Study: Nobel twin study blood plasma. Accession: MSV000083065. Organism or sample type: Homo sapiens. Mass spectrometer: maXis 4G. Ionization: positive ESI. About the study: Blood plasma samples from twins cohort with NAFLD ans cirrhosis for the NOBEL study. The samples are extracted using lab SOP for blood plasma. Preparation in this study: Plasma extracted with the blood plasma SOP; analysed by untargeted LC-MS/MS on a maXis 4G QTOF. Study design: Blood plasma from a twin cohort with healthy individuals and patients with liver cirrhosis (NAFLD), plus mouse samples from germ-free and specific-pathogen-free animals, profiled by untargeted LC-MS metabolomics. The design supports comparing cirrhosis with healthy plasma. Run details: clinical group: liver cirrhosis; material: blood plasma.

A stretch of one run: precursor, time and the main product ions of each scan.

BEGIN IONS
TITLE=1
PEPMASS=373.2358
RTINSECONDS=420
95.087 12
119.013 10
133.071 11
136.119 15
151.074 14
169.162 10
176.829 13
211.147 10
289.132 14
331.302 10
332.313 12
367.184 10
371.169 21
373.236 100
END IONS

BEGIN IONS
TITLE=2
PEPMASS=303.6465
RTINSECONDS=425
86.068 43
86.096 62
95.084 45
104.105 70
112.990 37
118.921 56
128.064 50
162.947 46
180.958 38
184.075 100
214.964 43
240.101 47
254.994 57
287.216 43
END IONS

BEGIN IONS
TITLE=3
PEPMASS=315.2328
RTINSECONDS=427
93.066 53
105.067 99
117.070 80
128.061 58
141.066 94
155.054 51
157.099 69
201.165 94
223.167 51
225.164 54
240.120 63
241.192 77
295.189 69
313.213 100
END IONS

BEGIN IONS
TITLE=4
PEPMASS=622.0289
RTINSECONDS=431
146.980 4
212.914 5
227.924 9
248.917 4
269.937 5
307.955 4
331.950 5
455.990 8
477.980 4
496.005 4
540.003 13
558.012 5
575.132 6
622.029 100
END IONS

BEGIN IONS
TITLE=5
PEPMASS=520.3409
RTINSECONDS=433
87.098 4
104.107 22
124.998 10
146.980 5
163.013 5
184.072 100
221.075 4
313.273 4
382.113 4
459.250 14
484.215 4
507.486 4
518.323 53
520.342 51
END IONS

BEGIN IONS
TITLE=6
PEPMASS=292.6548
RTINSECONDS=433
86.095 26
104.106 26
124.999 36
151.009 10
154.949 18
162.945 18
180.955 19
184.022 10
184.074 100
198.967 10
240.098 74
252.055 10
264.119 13
286.702 11
END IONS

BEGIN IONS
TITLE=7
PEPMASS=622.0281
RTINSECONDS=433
136.932 5
146.984 8
155.010 5
180.957 6
245.943 9
248.917 6
267.940 8
287.944 6
289.940 7
363.289 20
477.994 9
540.006 6
620.270 8
622.025 100
END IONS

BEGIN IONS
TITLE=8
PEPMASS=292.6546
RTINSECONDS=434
79.053 16
86.095 43
93.070 19
104.108 35
112.989 16
149.014 17
166.063 35
184.073 71
191.068 17
218.977 18
231.125 18
240.099 100
262.061 17
273.060 20
END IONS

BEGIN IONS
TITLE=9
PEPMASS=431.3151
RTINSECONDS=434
88.039 20
97.064 33
121.064 26
160.123 29
163.008 18
191.142 19
356.277 20
357.172 18
367.301 21
371.158 32
373.235 21
413.304 36
429.270 28
431.317 100
END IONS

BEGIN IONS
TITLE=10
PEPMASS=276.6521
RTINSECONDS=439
83.084 34
86.095 51
104.104 68
112.989 66
162.948 100
166.074 43
167.047 54
180.955 62
184.069 94
210.966 64
222.015 34
225.930 36
256.022 38
265.128 38
END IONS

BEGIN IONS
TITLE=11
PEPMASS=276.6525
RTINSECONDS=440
83.086 32
104.105 54
124.997 41
136.926 36
151.146 41
167.044 35
168.044 45
184.075 100
214.959 30
221.115 33
258.783 41
267.804 34
268.159 45
272.977 32
END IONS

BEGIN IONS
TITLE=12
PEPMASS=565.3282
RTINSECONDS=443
86.095 14
104.106 60
105.111 5
139.115 4
146.980 21
184.071 17
345.217 4
363.221 4
363.289 8
481.214 5
509.262 100
510.264 15
528.347 4
565.329 17
END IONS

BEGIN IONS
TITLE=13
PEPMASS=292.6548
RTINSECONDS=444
86.094 48
104.107 46
112.990 64
119.930 22
123.118 30
136.929 38
180.961 24
181.038 25
184.071 100
187.945 29
198.964 51
211.064 24
240.095 24
259.096 28
END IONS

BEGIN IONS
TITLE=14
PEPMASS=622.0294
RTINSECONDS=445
104.104 4
184.080 7
227.925 10
264.999 6
270.984 4
287.944 4
288.936 5
290.927 4
311.001 8
350.087 4
478.967 4
528.321 4
540.004 18
622.032 100
END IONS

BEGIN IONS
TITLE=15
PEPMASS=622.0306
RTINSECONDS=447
95.086 5
104.108 7
184.069 5
229.922 6
245.933 7
283.021 4
289.941 8
364.293 4
393.969 5
441.238 6
477.989 7
540.006 13
568.341 5
622.031 100
END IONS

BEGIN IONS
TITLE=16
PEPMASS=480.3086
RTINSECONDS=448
142.028 4
184.074 5
216.066 4
299.139 3
308.296 17
339.291 100
340.297 41
341.298 5
419.258 5
462.295 33
463.304 13
478.331 4
480.311 82
END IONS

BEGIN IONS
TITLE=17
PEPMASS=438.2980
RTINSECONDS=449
84.079 4
111.102 2
142.026 4
155.011 5
198.054 4
266.284 58
267.287 19
268.295 2
284.293 17
285.300 3
365.270 4
420.289 11
421.290 3
438.300 100
END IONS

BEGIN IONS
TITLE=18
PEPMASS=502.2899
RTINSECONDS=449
104.108 33
167.024 23
176.971 23
176.988 20
184.069 29
339.285 41
340.295 24
379.281 42
402.252 23
442.247 26
459.256 100
460.249 21
465.347 21
502.284 57
END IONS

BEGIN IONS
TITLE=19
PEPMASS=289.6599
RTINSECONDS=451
81.069 32
85.099 30
174.960 34
184.073 75
196.929 79
210.967 40
237.996 91
240.099 100
245.103 40
252.953 60
265.257 44
268.093 27
270.159 33
288.147 41
END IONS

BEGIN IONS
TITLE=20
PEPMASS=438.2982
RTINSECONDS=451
155.010 20
184.074 14
266.284 89
284.296 31
285.293 10
289.751 12
296.056 9
310.671 9
338.278 12
361.199 9
364.260 18
389.404 10
423.299 12
438.303 100
END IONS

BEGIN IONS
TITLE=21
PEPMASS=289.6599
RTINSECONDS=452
83.084 42
104.108 41
140.983 22
180.955 27
184.075 100
214.934 23
237.994 46
240.100 52
252.957 44
256.000 48
270.972 22
272.994 25
274.017 30
282.022 26
END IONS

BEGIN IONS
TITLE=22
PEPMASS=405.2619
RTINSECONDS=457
81.071 9
97.099 6
123.115 8
167.046 10
184.074 25
228.940 6
256.966 6
288.149 6
291.159 9
337.182 6
349.268 7
398.341 7
403.283 10
405.262 100
END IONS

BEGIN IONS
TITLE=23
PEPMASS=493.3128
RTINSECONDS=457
104.105 13
140.066 4
172.058 2
184.074 15
311.960 2
328.951 2
338.213 2
381.189 2
384.176 2
408.908 2
453.123 2
478.272 2
491.295 2
493.313 100
END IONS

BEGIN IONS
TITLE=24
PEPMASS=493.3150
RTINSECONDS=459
95.051 6
104.105 7
105.070 5
184.074 76
185.074 11
186.078 6
200.135 6
207.210 5
230.966 5
309.180 8
327.920 5
392.777 5
434.939 5
493.314 100
END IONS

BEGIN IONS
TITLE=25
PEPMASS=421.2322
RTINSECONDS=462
101.036 5
146.983 12
203.056 5
221.057 7
274.139 5
306.164 6
321.146 22
336.736 6
361.173 5
367.197 16
387.157 5
419.184 41
419.249 6
421.235 100
END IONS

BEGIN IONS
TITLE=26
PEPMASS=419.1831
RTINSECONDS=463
95.090 5
143.013 5
155.107 4
161.088 4
193.082 5
221.058 4
245.189 4
268.160 5
321.153 7
331.141 4
367.194 9
391.263 4
417.292 4
419.187 100
END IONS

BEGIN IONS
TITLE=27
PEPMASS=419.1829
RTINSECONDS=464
124.999 5
149.049 4
213.903 4
214.894 4
241.076 4
250.877 4
263.231 4
285.109 10
307.108 5
359.179 4
367.195 11
379.236 5
417.266 5
419.182 100
END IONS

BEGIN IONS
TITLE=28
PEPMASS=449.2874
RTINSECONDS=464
121.099 31
132.091 27
137.134 17
171.118 16
239.179 18
257.198 17
287.234 38
355.425 17
402.287 20
419.162 20
433.180 17
435.136 20
447.311 18
449.291 100
END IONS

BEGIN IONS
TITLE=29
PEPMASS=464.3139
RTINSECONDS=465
121.099 7
193.052 6
198.054 8
269.229 11
287.235 6
292.298 34
310.313 15
311.313 7
398.175 7
422.733 9
431.278 8
439.801 6
446.308 15
464.315 100
END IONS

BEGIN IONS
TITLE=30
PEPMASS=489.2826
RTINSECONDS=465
81.069 5
141.069 8
169.060 5
234.194 5
275.707 6
293.227 6
321.199 6
327.228 5
330.989 6
365.153 10
379.243 6
437.146 6
487.094 8
489.283 100
END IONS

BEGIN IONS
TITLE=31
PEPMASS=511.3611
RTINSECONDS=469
86.097 7
104.107 70
105.108 5
124.999 15
163.019 5
179.067 5
184.071 100
185.077 13
237.009 6
249.179 5
327.291 8
508.374 56
509.378 16
511.361 22
END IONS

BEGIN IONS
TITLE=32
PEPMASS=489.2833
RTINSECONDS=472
140.065 8
169.099 5
193.087 5
221.145 5
275.149 5
277.078 5
311.235 6
336.175 6
350.891 6
408.776 10
449.169 6
471.384 7
486.332 6
489.286 100
END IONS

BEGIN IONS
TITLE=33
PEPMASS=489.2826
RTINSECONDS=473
125.000 26
136.999 16
161.135 21
184.074 35
206.999 17
210.945 18
249.197 22
293.206 17
368.200 20
372.288 20
407.338 24
427.093 16
487.706 16
489.286 100
END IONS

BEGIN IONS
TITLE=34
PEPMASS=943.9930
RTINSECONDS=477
83.049 14
104.108 13
131.080 17
159.085 17
184.069 28
241.106 13
323.231 13
526.286 18
546.731 13
633.284 13
828.547 24
839.922 18
941.514 14
943.998 100
END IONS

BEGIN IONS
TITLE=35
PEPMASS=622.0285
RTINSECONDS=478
83.040 3
104.106 3
184.074 12
227.928 4
246.930 3
247.932 5
290.921 3
331.955 5
393.963 3
475.990 8
540.006 11
613.810 3
620.307 3
622.032 100
END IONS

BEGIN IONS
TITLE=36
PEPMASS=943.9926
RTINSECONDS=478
104.106 18
184.076 26
254.993 14
268.126 12
350.015 14
447.725 15
478.337 13
745.032 12
827.172 18
828.549 21
829.573 17
853.978 16
873.495 14
943.989 100
END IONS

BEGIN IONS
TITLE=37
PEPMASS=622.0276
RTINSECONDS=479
184.075 11
227.927 10
267.940 11
289.938 6
290.921 7
291.946 6
331.949 7
455.985 8
477.984 8
540.003 13
558.013 6
619.315 7
620.325 9
622.031 100
END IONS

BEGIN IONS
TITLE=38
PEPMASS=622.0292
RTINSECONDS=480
125.000 6
184.071 36
191.956 7
210.922 5
229.920 5
265.946 6
267.943 6
393.972 5
455.986 5
499.355 5
539.994 11
619.314 23
620.319 11
622.028 100
END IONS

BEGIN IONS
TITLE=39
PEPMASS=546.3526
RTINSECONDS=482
86.096 16
104.106 7
146.981 61
184.074 6
240.098 10
285.279 3
341.305 34
342.307 8
343.313 4
487.283 33
488.283 8
543.346 14
543.852 11
546.355 100
END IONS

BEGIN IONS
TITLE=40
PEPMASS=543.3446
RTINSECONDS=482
86.066 6
86.095 21
104.109 6
146.982 100
184.070 10
240.099 13
242.914 6
341.307 90
342.310 19
363.278 6
487.279 38
488.282 16
506.352 6
543.346 33
END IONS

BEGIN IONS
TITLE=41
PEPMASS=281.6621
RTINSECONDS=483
83.081 13
97.067 14
112.014 12
112.992 24
118.918 18
130.025 15
135.925 12
162.947 13
172.957 12
184.074 100
212.197 12
216.972 13
240.052 17
240.099 50
END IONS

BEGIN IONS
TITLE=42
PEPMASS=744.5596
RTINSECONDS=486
86.097 5
125.001 3
183.968 3
184.073 100
185.076 7
291.214 3
413.903 3
479.272 4
580.181 4
744.561 11
END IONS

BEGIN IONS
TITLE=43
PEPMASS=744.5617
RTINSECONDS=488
86.095 5
104.107 5
124.995 4
184.073 100
185.074 6
639.297 3
744.556 23
END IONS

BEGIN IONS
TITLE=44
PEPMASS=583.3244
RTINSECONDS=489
155.012 100
184.072 75
262.875 18
293.222 18
297.121 18
317.071 18
341.305 78
342.303 20
408.238 24
421.275 34
580.394 45
581.361 24
581.420 21
583.331 40
END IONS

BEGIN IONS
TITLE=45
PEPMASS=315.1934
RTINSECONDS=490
131.082 6
145.106 8
147.883 5
163.112 8
184.070 12
197.093 6
233.151 6
237.166 6
239.177 7
246.156 10
268.126 6
283.197 5
297.883 7
315.193 100
END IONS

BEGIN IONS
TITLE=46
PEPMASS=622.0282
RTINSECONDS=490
184.074 21
204.970 4
245.938 7
247.933 5
283.019 4
309.954 5
342.309 6
413.977 5
443.261 8
461.264 8
540.003 9
558.025 3
620.398 8
622.029 100
END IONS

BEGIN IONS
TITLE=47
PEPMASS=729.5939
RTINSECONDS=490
104.107 7
157.139 5
166.063 6
184.074 100
185.075 7
340.104 5
506.362 7
543.343 11
546.352 16
631.214 6
661.971 6
726.556 7
727.466 29
729.592 11
END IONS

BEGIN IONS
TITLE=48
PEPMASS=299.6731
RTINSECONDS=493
104.024 19
104.104 33
118.919 25
125.003 19
136.932 63
172.959 31
181.023 19
184.074 100
198.965 20
228.989 29
235.992 21
282.165 32
283.189 19
291.172 55
END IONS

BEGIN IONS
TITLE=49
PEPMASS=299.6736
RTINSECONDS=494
81.068 64
95.087 67
104.103 68
125.007 77
176.967 82
184.071 61
198.966 74
245.222 79
253.258 80
276.149 82
277.152 80
282.165 98
291.163 100
291.360 65
END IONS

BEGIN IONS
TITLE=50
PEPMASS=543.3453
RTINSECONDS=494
86.095 6
104.106 67
105.110 6
146.982 27
180.958 3
184.072 8
319.026 3
341.306 15
342.300 5
443.254 6
487.279 100
488.282 19
506.351 6
543.345 25
END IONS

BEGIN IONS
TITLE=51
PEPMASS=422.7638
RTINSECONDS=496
86.096 19
147.083 13
184.071 22
304.246 13
343.193 35
361.201 14
366.229 15
367.197 100
368.198 24
380.266 13
391.752 14
409.297 24
420.259 14
420.282 13
END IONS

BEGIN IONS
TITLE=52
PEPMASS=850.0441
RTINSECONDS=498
86.096 19
124.998 21
163.014 11
167.940 10
184.073 79
236.959 10
319.931 22
483.084 17
487.280 11
506.100 10
546.362 11
808.007 100
809.010 11
846.544 12
END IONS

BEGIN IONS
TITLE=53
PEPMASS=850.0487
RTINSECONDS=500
184.073 57
218.201 9
246.924 9
254.972 9
351.204 10
523.971 18
543.975 12
587.298 11
656.005 11
751.540 10
808.002 100
808.992 17
834.457 11
847.551 9
END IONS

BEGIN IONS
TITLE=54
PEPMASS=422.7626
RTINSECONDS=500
86.096 25
113.934 17
125.000 22
163.014 26
213.017 18
321.207 18
331.210 22
339.223 14
344.208 20
357.224 16
367.193 100
368.195 19
381.280 15
422.760 14
END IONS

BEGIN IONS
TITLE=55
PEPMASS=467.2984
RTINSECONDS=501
155.011 22
198.048 14
278.252 9
282.142 9
294.314 77
328.187 15
367.192 17
387.002 11
392.289 25
393.256 11
424.282 30
425.273 9
450.336 11
467.296 100
END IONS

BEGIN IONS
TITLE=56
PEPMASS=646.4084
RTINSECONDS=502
124.998 7
184.073 100
185.076 3
644.044 3
646.404 26
END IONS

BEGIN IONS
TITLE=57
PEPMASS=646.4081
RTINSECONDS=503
104.108 3
124.999 5
129.076 3
163.098 3
184.074 100
185.077 7
231.141 3
439.847 3
646.406 42
END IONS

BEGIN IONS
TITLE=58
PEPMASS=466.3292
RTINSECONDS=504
155.009 8
171.115 6
184.075 8
200.020 4
283.052 4
294.316 68
295.322 22
312.327 21
313.334 7
368.224 4
392.294 12
447.342 5
448.321 10
466.332 100
END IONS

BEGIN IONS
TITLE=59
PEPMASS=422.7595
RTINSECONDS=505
190.004 21
207.176 22
307.266 21
313.203 21
339.219 41
343.198 37
357.229 21
359.236 25
361.202 22
367.192 100
387.258 23
400.780 21
409.269 21
422.759 36
END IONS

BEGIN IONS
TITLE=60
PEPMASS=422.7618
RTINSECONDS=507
85.100 35
86.095 23
124.996 18
184.071 42
231.209 19
271.149 19
302.172 18
314.120 20
339.224 20
363.170 23
367.190 82
368.201 100
408.302 22
420.171 18
END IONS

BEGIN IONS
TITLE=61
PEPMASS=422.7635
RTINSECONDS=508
86.098 25
109.097 16
123.040 18
163.016 16
184.074 33
234.128 14
301.166 17
331.233 16
343.199 41
347.252 16
361.211 16
367.196 100
408.767 18
421.261 15
END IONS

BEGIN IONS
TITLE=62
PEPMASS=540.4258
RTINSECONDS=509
102.091 9
104.109 15
124.123 8
124.999 13
184.073 100
283.263 10
340.320 19
408.773 7
474.948 7
498.483 9
520.378 8
537.337 12
538.383 50
540.418 26
END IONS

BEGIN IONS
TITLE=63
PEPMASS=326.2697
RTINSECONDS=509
81.069 16
95.015 19
98.977 18
113.062 16
116.069 79
117.072 17
165.065 24
184.072 17
211.205 19
240.181 16
270.703 18
291.682 16
309.257 21
326.273 100
END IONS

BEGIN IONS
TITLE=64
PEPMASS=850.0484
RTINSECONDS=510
155.984 5
184.072 100
223.140 7
237.950 8
276.970 5
577.516 6
628.973 6
665.282 6
675.974 7
790.040 5
807.996 58
809.020 7
846.554 7
850.052 10
END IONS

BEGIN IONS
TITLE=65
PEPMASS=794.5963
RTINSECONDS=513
86.094 11
166.111 6
184.075 100
185.077 10
200.038 8
257.129 7
289.209 6
471.196 9
505.282 6
526.161 7
623.326 6
651.527 7
790.584 9
792.581 10
END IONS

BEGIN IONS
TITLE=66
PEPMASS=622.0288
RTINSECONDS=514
125.003 4
184.072 5
229.922 5
272.928 4
274.926 5
289.950 5
393.965 10
415.968 4
455.996 4
475.979 5
477.985 7
540.002 8
558.008 7
622.028 100
END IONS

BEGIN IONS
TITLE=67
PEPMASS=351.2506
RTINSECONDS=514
81.072 21
96.083 10
184.075 37
214.058 9
229.991 9
248.061 15
256.276 10
294.211 9
331.318 11
342.778 9
345.891 10
349.198 12
349.272 18
351.252 100
END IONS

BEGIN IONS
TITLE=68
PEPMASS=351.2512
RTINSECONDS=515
86.094 7
95.088 6
101.044 5
113.078 6
125.001 11
167.035 5
173.132 5
184.072 27
264.261 7
265.270 5
327.823 6
343.797 6
349.253 6
351.250 100
END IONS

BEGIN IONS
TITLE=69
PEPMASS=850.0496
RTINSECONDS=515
86.096 17
124.999 20
184.073 100
245.937 12
341.046 9
359.946 10
554.769 10
634.426 13
675.987 12
676.990 9
808.008 77
808.998 10
837.603 9
847.557 19
END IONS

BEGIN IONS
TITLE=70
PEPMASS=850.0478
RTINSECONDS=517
86.096 12
184.073 100
250.912 10
431.941 10
502.320 8
671.488 10
682.942 8
807.997 95
808.984 13
809.022 11
846.566 15
846.681 13
847.549 11
850.037 12
END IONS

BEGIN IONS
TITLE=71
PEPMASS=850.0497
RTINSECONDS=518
86.094 12
124.999 6
146.978 8
184.073 100
253.163 6
341.151 5
675.979 10
783.560 6
784.551 6
807.999 57
828.517 6
845.523 6
846.506 7
846.567 11
END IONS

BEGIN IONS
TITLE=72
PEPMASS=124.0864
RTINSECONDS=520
123.089 19
124.038 10
124.086 100
END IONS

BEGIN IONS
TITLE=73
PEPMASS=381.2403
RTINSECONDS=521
81.032 100
109.100 78
114.953 100
143.081 74
183.076 91
185.072 80
186.976 89
251.183 65
253.084 96
319.045 80
321.206 100
344.150 70
357.208 80
363.290 67
END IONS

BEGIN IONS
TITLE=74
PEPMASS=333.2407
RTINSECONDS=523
107.048 6
123.119 5
131.081 5
133.011 9
151.101 6
196.862 5
199.157 6
280.898 5
293.029 6
308.229 9
331.214 6
331.240 5
331.300 5
333.242 100
END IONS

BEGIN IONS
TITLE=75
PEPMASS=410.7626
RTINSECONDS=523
133.101 14
163.017 21
167.146 17
181.027 14
184.067 22
229.054 15
244.143 15
338.211 17
343.196 90
359.192 21
361.206 100
389.831 14
391.193 16
408.747 18
END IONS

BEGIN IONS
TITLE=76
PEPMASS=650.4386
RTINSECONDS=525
124.998 14
184.073 100
185.071 4
650.442 51
END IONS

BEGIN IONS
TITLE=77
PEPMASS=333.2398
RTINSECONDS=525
117.070 15
124.116 16
125.097 10
151.096 13
199.160 15
234.098 14
235.246 11
239.235 8
247.879 19
308.214 13
313.287 8
331.177 14
331.299 9
333.240 100
END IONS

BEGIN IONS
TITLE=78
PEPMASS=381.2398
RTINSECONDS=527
82.026 4
86.094 4
130.077 4
158.103 4
184.072 11
309.147 4
331.204 4
340.332 4
348.303 5
363.293 5
363.314 4
379.288 5
379.334 5
381.243 100
END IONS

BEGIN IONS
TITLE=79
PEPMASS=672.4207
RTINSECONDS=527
86.097 8
146.981 10
184.073 48
366.720 10
393.806 9
425.206 12
467.382 10
489.356 44
490.350 16
561.179 7
613.340 15
614.339 8
644.350 10
672.425 100
END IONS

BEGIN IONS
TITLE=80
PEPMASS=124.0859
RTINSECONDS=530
84.960 20
106.035 10
115.965 9
124.086 100
END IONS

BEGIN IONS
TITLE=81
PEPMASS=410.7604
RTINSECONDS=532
86.097 15
130.047 8
141.094 8
184.071 15
252.209 7
283.145 11
331.213 12
336.313 7
337.203 8
343.193 100
344.209 15
361.204 19
381.276 8
410.762 21
END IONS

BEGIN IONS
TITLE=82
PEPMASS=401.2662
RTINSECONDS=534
86.098 5
181.028 6
184.073 10
184.868 5
230.988 5
311.198 7
313.204 8
321.215 11
339.228 22
340.225 6
389.256 7
399.204 6
399.314 22
401.265 100
END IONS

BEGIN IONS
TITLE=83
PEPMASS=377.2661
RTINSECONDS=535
80.973 3
81.068 4
107.086 3
121.098 3
159.086 4
165.058 4
177.158 3
203.175 4
219.156 3
311.299 7
331.121 4
374.751 4
375.241 5
377.267 100
END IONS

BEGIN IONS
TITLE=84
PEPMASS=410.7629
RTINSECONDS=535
86.094 10
124.998 10
158.988 8
171.127 10
195.092 9
254.085 12
255.160 8
337.206 21
343.194 100
344.202 12
345.207 9
361.206 45
362.212 19
410.764 27
END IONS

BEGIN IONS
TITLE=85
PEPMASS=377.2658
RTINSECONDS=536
93.069 6
106.071 5
129.064 7
135.116 10
159.081 5
211.098 4
230.925 6
282.153 4
319.192 4
332.309 4
368.360 5
375.196 6
375.290 6
377.263 100
END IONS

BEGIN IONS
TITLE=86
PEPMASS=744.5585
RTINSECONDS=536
125.000 7
184.073 100
185.079 7
744.558 26
END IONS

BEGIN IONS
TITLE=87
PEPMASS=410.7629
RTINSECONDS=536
135.102 7
163.016 25
181.024 11
192.992 7
239.234 7
269.149 11
328.305 8
343.194 100
344.209 25
347.179 9
361.205 41
373.200 8
409.194 8
410.765 18
END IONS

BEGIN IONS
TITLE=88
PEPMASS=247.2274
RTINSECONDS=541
100.856 10
111.081 5
124.089 100
125.086 17
148.103 10
161.092 10
206.139 13
212.139 23
212.215 9
217.157 9
221.152 10
229.214 28
230.218 11
247.229 8
END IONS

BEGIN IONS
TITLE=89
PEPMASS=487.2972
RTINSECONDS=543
263.047 64
264.049 4
319.110 50
320.113 9
337.122 4
375.171 100
376.176 25
431.236 88
432.239 29
487.299 90
END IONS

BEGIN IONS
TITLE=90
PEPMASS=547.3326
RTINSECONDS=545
263.045 55
264.050 6
319.109 43
320.112 8
375.172 100
376.175 17
431.233 28
432.238 8
433.228 3
487.298 96
488.301 39
489.306 6
509.280 15
510.285 3
END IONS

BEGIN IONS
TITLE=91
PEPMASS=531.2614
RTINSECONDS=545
150.135 4
201.021 5
263.052 7
319.111 14
343.201 4
375.170 17
432.238 8
478.313 4
479.342 4
487.298 20
488.292 8
515.231 7
529.361 4
531.262 100
END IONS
